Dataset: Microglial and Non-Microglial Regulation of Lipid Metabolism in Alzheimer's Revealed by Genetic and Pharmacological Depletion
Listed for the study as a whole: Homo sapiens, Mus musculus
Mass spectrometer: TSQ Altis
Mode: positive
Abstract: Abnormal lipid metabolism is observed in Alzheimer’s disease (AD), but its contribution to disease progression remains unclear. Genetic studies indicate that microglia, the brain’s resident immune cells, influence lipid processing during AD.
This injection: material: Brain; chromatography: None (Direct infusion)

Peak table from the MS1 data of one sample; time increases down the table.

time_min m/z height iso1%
0.99 584.8 3.1e5 -
0.99 591.6 3.0e5 -
0.99 882.0 3.0e5 -
0.99 661.1 2.9e5 -
0.99 969.0 2.7e5 -
0.99 936.9 2.7e5 -
0.99 676.5 2.7e5 -
0.99 645.1 2.5e5 -
0.99 720.3 2.3e5 -
0.99 955.0 2.2e5 -
0.99 918.0 2.1e5 -
1.00 629.1 3.2e5 -
1.00 916.2 3.2e5 -
1.00 634.8 2.8e5 -
1.00 676.0 2.5e5 -
1.00 956.2 2.3e5 -
1.00 932.2 2.2e5 -
1.00 925.1 1.7e5 -
1.00 971.5 3.2e5 -
1.00 998.5 3.0e5 -
1.00 718.6 2.6e5 -
1.00 656.2 2.1e5 -
5.02 703.5 3.1e5 -
5.02 871.6 2.9e5 -
5.02 671.9 2.3e5 -
5.02 884.1 2.2e5 -
5.02 860.1 2.0e5 -
5.03 854.1 3.1e5 -
5.03 746.8 3.0e5 -
5.03 644.6 2.5e5 -
5.04 929.0 3.1e5 -
5.04 857.7 2.8e5 -
5.04 974.9 2.7e5 -
5.04 626.8 2.2e5 -
5.04 869.0 2.0e5 -
5.06 883.5 2.7e5 -
5.06 719.7 2.1e5 -
5.07 823.1 3.2e5 -
5.07 630.5 2.6e5 -
5.07 720.8 2.6e5 -
5.08 631.7 2.8e5 -
5.08 687.0 2.3e5 -
5.08 858.9 2.2e5 -
5.08 729.8 2.0e5 -
5.08 707.0 1.8e5 -
5.10 824.2 2.8e5 -
5.10 826.0 2.3e5 -
5.10 921.2 2.2e5 -
5.10 976.6 2.1e5 -
5.11 903.2 3.2e5 -
5.11 958.0 2.4e5 -
5.11 985.5 2.3e5 -
5.12 663.0 2.5e5 -
5.12 975.4 2.1e5 -
5.14 750.9 2.8e5 -
5.14 650.1 2.5e5 -
5.14 619.6 2.1e5 -
5.14 720.2 2.1e5 -
5.14 910.9 2.0e5 -
5.14 983.0 2.0e5 -
5.14 875.3 1.8e5 -
5.15 698.5 3.2e5 -
5.15 727.3 3.1e5 -
5.15 613.8 3.1e5 -
5.15 867.8 2.7e5 -
5.15 938.1 2.7e5 -
5.15 861.0 2.2e5 -
5.15 941.2 1.9e5 -
5.15 678.0 1.7e5 -
5.16 726.7 3.2e5 -
5.16 919.7 2.1e5 -
5.16 715.3 1.9e5 -
5.16 916.9 1.9e5 -
5.18 624.9 3.0e5 -
5.18 898.7 2.7e5 -
5.19 882.9 2.7e5 -
5.19 645.2 2.6e5 -
5.19 705.8 2.4e5 -
5.19 873.1 2.2e5 -
5.20 980.1 2.0e5 -
5.20 998.8 1.8e5 -
5.20 892.0 1.8e5 -
5.22 831.0 2.8e5 -
5.22 645.9 2.8e5 -
5.22 950.4 2.4e5 -
5.22 900.9 2.4e5 -
5.22 870.0 2.3e5 -
5.22 973.9 2.3e5 98
5.22 674.1 2.2e5 -
5.22 661.0 2.2e5 -
5.22 863.0 2.2e5 -
5.22 615.7 2.1e5 -
5.22 934.0 2.0e5 -
5.23 746.1 3.2e5 -
5.23 644.2 2.6e5 -
5.23 875.7 2.6e5 -
5.23 865.2 2.5e5 -
5.23 666.8 2.5e5 -
5.23 894.0 2.2e5 -
5.23 617.9 2.2e5 -
